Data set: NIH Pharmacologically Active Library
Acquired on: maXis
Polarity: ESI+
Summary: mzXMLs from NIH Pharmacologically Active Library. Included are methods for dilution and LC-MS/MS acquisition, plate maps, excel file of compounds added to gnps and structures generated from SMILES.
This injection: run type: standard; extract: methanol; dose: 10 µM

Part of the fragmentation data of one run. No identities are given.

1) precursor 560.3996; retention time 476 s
265.094 = 1.000,
293.875 = 0.965,
273.115 = 0.948,
307.126 = 0.914,
367.300 = 0.914,
227.214 = 0.896,
558.507 = 0.879,
153.050 = 0.759,
436.244 = 0.741,
557.165 = 0.724

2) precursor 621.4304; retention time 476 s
621.426 = 1.000,
619.504 = 0.271,
311.299 = 0.261,
184.888 = 0.232,
619.454 = 0.229,
601.395 = 0.210,
509.955 = 0.187,
567.980 = 0.171,
311.224 = 0.161,
426.292 = 0.161

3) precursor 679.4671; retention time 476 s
679.458 = 1.000,
217.052 = 0.276,
551.318 = 0.260,
677.445 = 0.224,
630.461 = 0.216,
129.992 = 0.208,
293.189 = 0.176,
338.349 = 0.176,
371.159 = 0.176,
484.105 = 0.176

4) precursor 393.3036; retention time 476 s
149.024 = 1.000,
150.029 = 0.213,
393.301 = 0.161,
281.168 = 0.144,
121.028 = 0.111,
90.979 = 0.103,
190.169 = 0.098,
149.055 = 0.095,
123.041 = 0.088,
246.123 = 0.088

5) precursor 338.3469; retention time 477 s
256.263 = 1.000,
121.102 = 0.294,
145.068 = 0.242,
194.092 = 0.218,
336.181 = 0.218,
100.078 = 0.202,
184.895 = 0.202,
198.128 = 0.194,
255.296 = 0.190,
257.262 = 0.190

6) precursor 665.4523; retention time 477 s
207.149 = 1.000,
138.092 = 0.982,
208.153 = 0.212,
139.095 = 0.142,
607.384 = 0.135,
644.441 = 0.132,
662.900 = 0.121,
663.433 = 0.117,
413.271 = 0.106,
327.083 = 0.104

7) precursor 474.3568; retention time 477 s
361.195 = 1.000,
249.070 = 0.894,
305.131 = 0.833,
362.192 = 0.700,
250.074 = 0.532,
306.134 = 0.452,
173.036 = 0.331,
287.188 = 0.224,
247.038 = 0.198,
194.983 = 0.186

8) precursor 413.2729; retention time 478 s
301.143 = 1.000,
189.018 = 0.964,
302.145 = 0.516,
411.311 = 0.325,
314.236 = 0.314,
398.301 = 0.294,
357.258 = 0.289,
147.969 = 0.283,
309.271 = 0.283,
67.047 = 0.258

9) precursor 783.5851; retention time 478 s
393.297 = 1.000,
413.266 = 0.517,
394.301 = 0.311,
414.270 = 0.185,
301.144 = 0.118,
395.309 = 0.080,
281.172 = 0.071,
123.095 = 0.038

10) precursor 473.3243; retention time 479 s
249.065 = 1.000,
305.129 = 0.751,
365.190 = 0.392,
471.339 = 0.354,
306.127 = 0.343,
250.110 = 0.309,
60.964 = 0.293,
250.072 = 0.282,
186.091 = 0.271,
195.111 = 0.265

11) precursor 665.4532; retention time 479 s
138.093 = 1.000,
207.149 = 0.955,
208.150 = 0.381,
139.098 = 0.274,
226.946 = 0.224,
495.263 = 0.219,
346.784 = 0.177,
120.077 = 0.171,
639.754 = 0.171,
393.214 = 0.157

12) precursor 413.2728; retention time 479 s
171.005 = 1.000,
301.140 = 0.627,
212.145 = 0.407,
253.119 = 0.365,
145.064 = 0.359,
302.145 = 0.359,
211.129 = 0.352,
107.090 = 0.331,
198.139 = 0.331,
370.174 = 0.324

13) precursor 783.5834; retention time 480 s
414.269 = 1.000,
391.282 = 0.916,
781.535 = 0.538,
282.031 = 0.479,
294.134 = 0.462,
122.101 = 0.454,
165.104 = 0.454,
358.290 = 0.428,
393.281 = 0.412,
771.513 = 0.386

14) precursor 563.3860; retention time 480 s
391.287 = 1.000,
561.384 = 0.889,
236.018 = 0.655,
211.091 = 0.605,
224.092 = 0.593,
135.119 = 0.568,
184.885 = 0.568,
340.699 = 0.568,
147.123 = 0.556,
239.141 = 0.543

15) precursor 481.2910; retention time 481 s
158.964 = 1.000,
409.417 = 0.983,
139.112 = 0.860,
463.353 = 0.842,
275.119 = 0.824,
184.066 = 0.807,
397.187 = 0.807,
479.335 = 0.807,
175.838 = 0.790,
187.934 = 0.790

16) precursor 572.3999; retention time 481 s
572.395 = 1.000,
248.130 = 0.632,
266.154 = 0.562,
400.238 = 0.502,
288.122 = 0.458,
401.252 = 0.448,
348.151 = 0.438,
203.131 = 0.403,
512.382 = 0.388,
460.264 = 0.383

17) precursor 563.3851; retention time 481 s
561.361 = 1.000,
561.395 = 0.852,
310.315 = 0.716,
108.085 = 0.704,
343.043 = 0.693,
216.935 = 0.648,
281.293 = 0.625,
561.618 = 0.625,
120.988 = 0.591,
308.163 = 0.545

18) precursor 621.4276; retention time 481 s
621.422 = 1.000,
619.408 = 0.447,
581.464 = 0.436,
162.132 = 0.383,
619.427 = 0.309,
189.016 = 0.298,
129.989 = 0.287,
348.331 = 0.266,
345.906 = 0.261,
164.144 = 0.255

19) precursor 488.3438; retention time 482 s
485.377 = 1.000,
374.232 = 0.953,
348.172 = 0.647,
167.082 = 0.612,
316.800 = 0.612,
486.356 = 0.589,
486.364 = 0.589,
459.194 = 0.542,
485.328 = 0.542,
336.802 = 0.530

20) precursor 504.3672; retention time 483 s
347.174 = 1.000,
291.116 = 0.583,
348.185 = 0.530,
235.053 = 0.379,
236.060 = 0.254,
260.149 = 0.246,
404.230 = 0.239,
159.029 = 0.235,
433.252 = 0.235,
141.010 = 0.227

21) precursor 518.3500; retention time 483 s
481.284 = 1.000,
347.174 = 0.316,
291.115 = 0.292,
235.053 = 0.239,
236.054 = 0.101,
292.116 = 0.082,
348.179 = 0.073,
403.237 = 0.057,
147.118 = 0.045,
481.202 = 0.038

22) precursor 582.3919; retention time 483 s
122.098 = 1.000,
124.087 = 0.643,
123.095 = 0.247,
107.073 = 0.130,
481.280 = 0.103,
582.387 = 0.096,
108.075 = 0.086,
580.317 = 0.060,
306.202 = 0.059,
124.116 = 0.053

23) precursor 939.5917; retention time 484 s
481.284 = 1.000,
226.957 = 0.380,
482.296 = 0.364,
483.265 = 0.314,
500.163 = 0.244,
232.160 = 0.231,
438.800 = 0.215,
441.046 = 0.211,
590.884 = 0.207,
430.906 = 0.203

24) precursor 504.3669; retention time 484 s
377.186 = 1.000,
265.058 = 0.621,
347.165 = 0.564,
434.259 = 0.524,
479.270 = 0.484,
235.055 = 0.476,
501.320 = 0.476,
161.938 = 0.444,
291.133 = 0.444,
205.088 = 0.419

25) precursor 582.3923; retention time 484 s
122.096 = 1.000,
124.089 = 0.935,
582.394 = 0.827,
123.092 = 0.432,
219.180 = 0.427,
347.167 = 0.389,
126.095 = 0.357,
98.939 = 0.313,
199.098 = 0.303,
234.102 = 0.292

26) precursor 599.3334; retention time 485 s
599.326 = 1.000,
198.992 = 0.031,
595.717 = 0.030,
363.185 = 0.027,
545.845 = 0.027,
186.115 = 0.027,
54.972 = 0.026,
312.897 = 0.026,
341.026 = 0.026,
375.250 = 0.026

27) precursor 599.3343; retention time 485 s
599.325 = 1.000,
518.348 = 0.058,
470.755 = 0.052,
597.249 = 0.049,
108.081 = 0.048,
133.075 = 0.048,
186.882 = 0.048,
433.008 = 0.048,
303.128 = 0.047,
282.165 = 0.046

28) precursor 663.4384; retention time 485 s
205.133 = 1.000,
136.077 = 0.288,
206.137 = 0.125,
120.080 = 0.104,
108.084 = 0.070,
383.137 = 0.051,
663.447 = 0.048,
204.262 = 0.037,
207.128 = 0.036,
226.959 = 0.033

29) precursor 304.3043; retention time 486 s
212.238 = 1.000,
213.239 = 0.460,
91.056 = 0.443,
92.059 = 0.385,
241.233 = 0.322,
290.154 = 0.281,
203.169 = 0.276,
232.154 = 0.253,
204.168 = 0.241,
199.135 = 0.236

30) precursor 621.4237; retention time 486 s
621.420 = 1.000,
129.992 = 0.351,
619.396 = 0.306,
380.236 = 0.242,
618.376 = 0.222,
135.113 = 0.218,
195.147 = 0.214,
133.089 = 0.194,
437.197 = 0.190,
619.464 = 0.190

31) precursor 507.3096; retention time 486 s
505.336 = 1.000,
507.309 = 0.564,
309.240 = 0.214,
226.255 = 0.183,
146.103 = 0.179,
453.552 = 0.179,
183.933 = 0.171,
209.106 = 0.171,
261.200 = 0.167,
310.179 = 0.167

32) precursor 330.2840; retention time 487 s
314.249 = 1.000,
315.254 = 0.396,
174.084 = 0.196,
316.262 = 0.190,
301.242 = 0.138,
302.155 = 0.134,
210.868 = 0.125,
268.171 = 0.121,
230.161 = 0.119,
183.081 = 0.114

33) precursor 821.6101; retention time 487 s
817.581 = 1.000,
236.171 = 0.985,
757.524 = 0.985,
201.035 = 0.867,
489.304 = 0.824,
365.183 = 0.809,
394.241 = 0.809,
581.886 = 0.750,
788.986 = 0.750,
819.246 = 0.735

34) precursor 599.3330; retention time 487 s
588.998 = 1.000,
203.058 = 0.797,
543.244 = 0.719,
262.179 = 0.703,
331.979 = 0.703,
346.784 = 0.703,
380.399 = 0.687,
514.467 = 0.672,
597.357 = 0.672,
366.222 = 0.657

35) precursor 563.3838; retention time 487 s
563.378 = 1.000,
561.395 = 0.311,
561.356 = 0.171,
521.320 = 0.168,
250.164 = 0.146,
366.172 = 0.143,
482.766 = 0.141,
239.877 = 0.135,
373.382 = 0.132,
546.780 = 0.127

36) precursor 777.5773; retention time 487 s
777.573 = 1.000,
773.617 = 0.133,
722.155 = 0.119,
329.323 = 0.109,
708.364 = 0.107,
117.092 = 0.105,
622.426 = 0.105,
325.904 = 0.101,
175.123 = 0.099,
773.881 = 0.093

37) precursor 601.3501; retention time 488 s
599.314 = 1.000,
140.111 = 0.756,
589.912 = 0.743,
147.120 = 0.718,
224.921 = 0.718,
158.974 = 0.705,
265.979 = 0.705,
517.387 = 0.667,
226.962 = 0.641,
260.213 = 0.641

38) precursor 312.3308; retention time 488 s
102.092 = 1.000,
268.217 = 0.917,
158.101 = 0.708,
198.128 = 0.680,
239.120 = 0.667,
256.161 = 0.667,
70.995 = 0.653,
214.217 = 0.639,
288.113 = 0.625,
185.115 = 0.597

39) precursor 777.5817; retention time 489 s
390.252 = 1.000,
219.174 = 0.901,
774.588 = 0.742,
226.899 = 0.624,
178.963 = 0.584,
334.162 = 0.554,
443.316 = 0.554,
461.773 = 0.515,
407.197 = 0.505,
155.115 = 0.485

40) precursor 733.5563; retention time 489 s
601.347 = 1.000,
226.956 = 0.936,
545.454 = 0.919,
686.661 = 0.855,
373.232 = 0.839,
188.105 = 0.790,
703.166 = 0.790,
155.172 = 0.742,
585.979 = 0.742,
671.403 = 0.742

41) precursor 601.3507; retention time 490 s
98.982 = 1.000,
599.321 = 0.919,
599.521 = 0.744,
129.985 = 0.649,
341.214 = 0.636,
211.113 = 0.622,
251.122 = 0.622,
214.855 = 0.608,
133.082 = 0.581,
528.305 = 0.568

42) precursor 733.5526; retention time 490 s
444.279 = 1.000,
610.212 = 0.935,
217.178 = 0.902,
637.416 = 0.902,
594.838 = 0.853,
437.250 = 0.836,
158.958 = 0.787,
259.101 = 0.771,
302.872 = 0.755,
375.235 = 0.738

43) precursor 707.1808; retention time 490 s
707.172 = 1.000,
705.484 = 0.391,
184.884 = 0.241,
704.439 = 0.186,
669.934 = 0.182,
301.070 = 0.179,
302.072 = 0.176,
534.337 = 0.173,
271.109 = 0.169,
223.072 = 0.163

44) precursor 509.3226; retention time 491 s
507.331 = 1.000,
378.813 = 0.882,
117.090 = 0.724,
458.827 = 0.724,
490.440 = 0.711,
290.792 = 0.684,
294.233 = 0.671,
176.073 = 0.632,
438.291 = 0.632,
254.898 = 0.619

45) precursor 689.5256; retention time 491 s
686.438 = 1.000,
203.134 = 0.697,
149.049 = 0.596,
201.046 = 0.596,
669.465 = 0.573,
687.955 = 0.573,
240.084 = 0.562,
352.358 = 0.539,
505.320 = 0.539,
117.086 = 0.528

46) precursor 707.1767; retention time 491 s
707.171 = 1.000,
705.482 = 0.152,
299.059 = 0.141,
356.067 = 0.139,
705.321 = 0.107,
267.000 = 0.104,
430.778 = 0.099,
301.057 = 0.094,
364.016 = 0.092,
436.240 = 0.092

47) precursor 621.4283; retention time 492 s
129.987 = 1.000,
445.340 = 0.684,
618.831 = 0.579,
619.415 = 0.568,
117.099 = 0.537,
581.516 = 0.537,
137.130 = 0.526,
325.969 = 0.516,
555.386 = 0.495,
619.534 = 0.495

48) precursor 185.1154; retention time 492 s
171.089 = 1.000,
170.078 = 0.729,
130.080 = 0.589,
155.062 = 0.589,
169.074 = 0.580,
167.079 = 0.505,
96.040 = 0.495,
167.989 = 0.486,
157.080 = 0.477,
159.099 = 0.467

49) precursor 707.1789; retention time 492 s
705.469 = 1.000,
122.100 = 0.522,
704.110 = 0.522,
225.067 = 0.478,
448.951 = 0.460,
182.091 = 0.451,
682.946 = 0.442,
255.082 = 0.434,
125.076 = 0.425,
601.379 = 0.425

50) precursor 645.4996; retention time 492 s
566.832 = 1.000,
642.637 = 0.929,
155.078 = 0.893,
642.412 = 0.893,
473.868 = 0.875,
615.365 = 0.839,
255.248 = 0.822,
643.752 = 0.822,
641.449 = 0.804,
261.000 = 0.786

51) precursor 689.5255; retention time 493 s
686.445 = 1.000,
686.408 = 0.879,
687.458 = 0.819,
216.925 = 0.735,
184.891 = 0.687,
298.168 = 0.639,
209.069 = 0.626,
621.427 = 0.614,
267.028 = 0.566,
311.237 = 0.554

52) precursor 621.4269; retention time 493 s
398.369 = 1.000,
578.443 = 1.000,
99.083 = 0.980,
429.234 = 0.960,
619.397 = 0.960,
117.094 = 0.843,
340.347 = 0.843,
558.274 = 0.843,
581.477 = 0.843,
596.853 = 0.803

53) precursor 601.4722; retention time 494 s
328.160 = 1.000,
599.444 = 0.509,
174.134 = 0.324,
394.770 = 0.324,
598.902 = 0.317,
267.161 = 0.306,
158.099 = 0.299,
99.032 = 0.293,
226.114 = 0.293,
418.283 = 0.293

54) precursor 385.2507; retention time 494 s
160.995 = 1.000,
102.016 = 0.518,
383.262 = 0.371,
150.090 = 0.329,
273.119 = 0.312,
226.108 = 0.294,
241.102 = 0.294,
240.176 = 0.288,
122.098 = 0.282,
149.092 = 0.265

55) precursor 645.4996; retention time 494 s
642.458 = 1.000,
240.179 = 0.965,
347.206 = 0.965,
103.075 = 0.842,
122.008 = 0.842,
158.971 = 0.842,
403.234 = 0.842,
250.186 = 0.824,
642.980 = 0.789,
216.919 = 0.772

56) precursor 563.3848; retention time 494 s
563.380 = 1.000,
561.402 = 0.521,
150.851 = 0.172,
561.491 = 0.164,
158.958 = 0.155,
493.185 = 0.143,
276.143 = 0.135,
493.260 = 0.135,
505.303 = 0.132,
227.186 = 0.129

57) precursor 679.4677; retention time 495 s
677.443 = 1.000,
239.097 = 0.609,
340.351 = 0.492,
150.138 = 0.461,
115.098 = 0.453,
677.526 = 0.453,
221.164 = 0.406,
611.736 = 0.406,
139.109 = 0.383,
149.130 = 0.375

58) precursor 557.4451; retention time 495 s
557.439 = 1.000,
184.890 = 0.154,
136.021 = 0.139,
225.050 = 0.121,
260.197 = 0.117,
554.387 = 0.113,
165.135 = 0.108,
361.294 = 0.106,
393.226 = 0.106,
554.876 = 0.106

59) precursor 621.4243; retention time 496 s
621.420 = 1.000,
618.405 = 0.194,
619.394 = 0.138,
70.089 = 0.133,
230.154 = 0.116,
307.108 = 0.116,
122.099 = 0.108,
242.970 = 0.103,
210.135 = 0.099,
405.255 = 0.099

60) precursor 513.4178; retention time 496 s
513.411 = 1.000,
312.837 = 0.100,
139.090 = 0.087,
231.800 = 0.085,
289.192 = 0.085,
341.247 = 0.085,
151.140 = 0.083,
161.136 = 0.083,
227.289 = 0.081,
294.138 = 0.081
